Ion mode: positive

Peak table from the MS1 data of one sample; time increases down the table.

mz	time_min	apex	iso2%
417.225	14.31	3.3e1	-
894.366	14.31	3.0e1	-
639.360	14.31	2.6e1	-
299.192	14.31	2.6e1	-
343.209	14.31	2.3e1	-
186.983	14.31	2.1e1	-
181.117	14.31	1.6e1	-
673.366	14.32	7.8e1	-
893.390	14.32	4.5e1	-
233.145	14.33	3.2e1	-
182.959	14.34	2.5e1	-
355.044	14.34	2.5e1	-
115.967	14.34	1.8e1	-
290.594	14.35	6.5e1	-
143.965	14.35	4.5e1	-
578.141	14.35	4.2e1	-
145.955	14.35	2.3e1	-
1043.342	14.35	2.2e1	-
510.196	14.36	1.7e1	-
538.498	14.36	1.7e1	-
728.419	14.37	3.1e1	-
272.086	14.37	2.6e1	-
753.399	14.37	2.1e1	-
485.251	14.37	1.5e1	-
270.591	14.38	5.3e1	-
917.446	14.38	2.0e1	-
542.162	14.39	4.7e1	-
685.065	14.39	2.9e1	-
271.588	14.40	4.6e1	-
616.357	14.40	3.8e1	-
538.148	14.40	3.5e1	-
186.975	14.40	3.0e1	-
503.687	14.40	2.8e1	-
493.682	14.40	1.9e1	-
580.541	14.40	1.5e1	-
512.192	14.41	6.6e1	-
502.695	14.41	4.8e1	-
271.582	14.41	3.3e1	-
503.192	14.42	5.5e1	-
536.150	14.42	4.7e1	-
1505.578	14.42	3.7e1	-
539.657	14.42	3.7e1	-
1009.411	14.42	3.2e1	-
291.597	14.43	3.7e1	-
468.234	14.43	2.3e1	-
634.374	14.43	2.1e1	-
617.381	14.44	6.1e1	-
1503.577	14.44	5.6e1	-
781.247	14.44	3.1e1	-
512.702	14.44	3.0e1	-
521.193	14.44	2.6e1	-
540.645	14.44	2.6e1	-
528.294	14.44	2.5e1	-
537.151	14.44	5.6e1	-
599.371	14.44	5.5e1	-
542.149	14.44	4.7e1	-
539.646	14.44	2.9e1	-
1506.612	14.44	2.8e1	-
510.187	14.44	2.6e1	-
417.227	14.44	2.0e1	-
781.762	14.44	1.8e1	-
1044.356	14.44	1.6e1	-
1019.374	14.45	3.8e1	-
514.266	14.45	3.0e1	-
753.386	14.45	2.5e1	-
1079.283	14.45	2.1e1	-
686.084	14.45	1.8e1	-
304.957	14.45	1.8e1	-
578.154	14.46	6.0e1	-
1024.364	14.46	5.1e1	-
639.071	14.46	4.7e1	-
493.184	14.46	3.1e1	-
269.092	14.46	3.0e1	-
302.963	14.47	5.5e1	-
484.242	14.47	5.3e1	-
527.199	14.47	3.2e1	-
641.074	14.47	2.8e1	-
1121.288	14.47	2.4e1	-
1010.415	14.47	2.2e1	-
550.494	14.47	1.8e1	-
764.406	14.48	5.2e1	-
433.216	14.48	5.0e1	-
493.692	14.48	1.5e1	-
1505.596	14.49	3.4e1	-
290.599	14.49	8.9e1	-
542.158	14.49	5.5e1	-
352.306	14.49	4.1e1	-
480.423	14.49	1.7e1	-
291.596	14.50	3.5e1	-
452.363	14.50	2.6e1	-
552.514	14.50	1.7e1	-
786.481	14.50	1.5e1	-
512.684	14.51	2.8e1	-
508.445	14.51	2.2e1	-
537.160	14.52	5.1e1	-
1024.375	14.52	3.4e1	-
271.587	14.52	3.2e1	-
186.982	14.52	2.8e1	-
304.963	14.52	2.6e1	-
503.688	14.52	1.8e1	-
337.256	14.52	1.7e1	-
272.090	14.53	2.6e1	-
614.512	14.53	1.5e1	-
143.960	14.54	5.1e1	-
182.963	14.54	2.8e1	-
564.506	14.54	1.7e1	-
543.147	14.55	4.2e1	-
484.242	14.55	4.1e1	-
141.001	14.55	3.4e1	-
1503.594	14.55	2.5e1	-
576.492	14.55	1.7e1	-
1123.270	14.55	1.5e1	-
967.468	14.56	6.8e1	-
679.368	14.56	2.5e1	-
539.644	14.56	2.4e1	-
480.415	14.56	2.0e1	-
270.589	14.57	5.2e1	-
641.065	14.57	3.3e1	-
115.970	14.57	2.6e1	-
1009.408	14.57	1.7e1	-
685.073	14.58	3.4e1	-
314.269	14.58	2.3e1	-
531.369	14.58	1.8e1	-
554.522	14.58	1.7e1	-
186.978	14.59	3.0e1	-
685.060	14.59	2.6e1	-
1121.315	14.59	2.1e1	-
580.163	14.59	2.0e1	-
142.993	14.59	1.9e1	-
417.224	14.59	1.8e1	-
522.466	14.60	1.7e1	-
291.103	14.60	1.6e1	-
576.506	14.60	1.5e1	-
966.460	14.61	6.4e1	-
141.984	14.61	3.7e1	-
524.486	14.61	2.0e1	-
542.157	14.62	4.4e1	-
511.695	14.62	2.0e1	-
753.392	14.63	2.5e1	-
115.968	14.63	2.3e1	-
485.251	14.64	4.3e1	-
639.082	14.64	3.5e1	-
532.452	14.64	1.9e1	-
622.567	14.64	1.5e1	-
541.660	14.64	1.5e1	-
270.585	14.65	3.9e1	-
682.315	14.65	8.1e1	-
143.962	14.65	6.1e1	-
542.161	14.65	4.5e1	-
367.608	14.65	3.3e1	-
508.248	14.65	3.1e1	-
604.539	14.65	1.7e1	-
738.329	14.66	5.3e1	-
781.243	14.66	2.0e1	-
631.342	14.66	1.5e1	-
615.361	14.67	7.8e1	-
140.996	14.67	4.2e1	-
112.520	14.67	2.9e1	-
243.882	14.68	3.7e1	-
601.365	14.68	2.9e1	-
547.362	14.68	2.6e1	-
524.481	14.68	1.6e1	-
497.275	14.69	4.2e1	-
527.209	14.69	2.6e1	-
649.370	14.69	2.5e1	-
599.366	14.70	8.1e1	-
467.248	14.70	7.6e1	-
540.152	14.70	5.0e1	-
354.324	14.70	3.7e1	-
633.369	14.70	3.7e1	-
705.341	14.70	2.2e1	-
480.424	14.70	2.2e1	-
381.219	14.70	2.2e1	-
811.300	14.70	2.1e1	-
562.498	14.70	1.8e1	-
809.290	14.70	1.7e1	-
142.987	14.70	1.5e1	-
726.417	14.71	7.7e1	-
110.023	14.71	1.6e1	-
522.459	14.71	1.6e1	-
639.073	14.71	3.1e1	-
596.556	14.71	2.0e1	-
616.555	14.71	1.9e1	-
608.579	14.71	1.6e1	-
728.394	14.71	1.5e1	-
510.457	14.73	2.6e1	-
522.471	14.73	2.1e1	-
662.601	14.73	1.5e1	-
578.163	14.73	1.5e1	-
617.373	14.74	5.8e1	-
520.447	14.74	2.9e1	-
636.596	14.74	2.1e1	-
243.880	14.75	5.2e1	-
543.160	14.75	3.7e1	-
542.168	14.75	3.3e1	-
506.445	14.75	2.0e1	-
744.395	14.76	2.8e1	-
1023.414	14.76	2.3e1	-
638.609	14.76	1.5e1	-
314.267	14.76	6.2e1	-
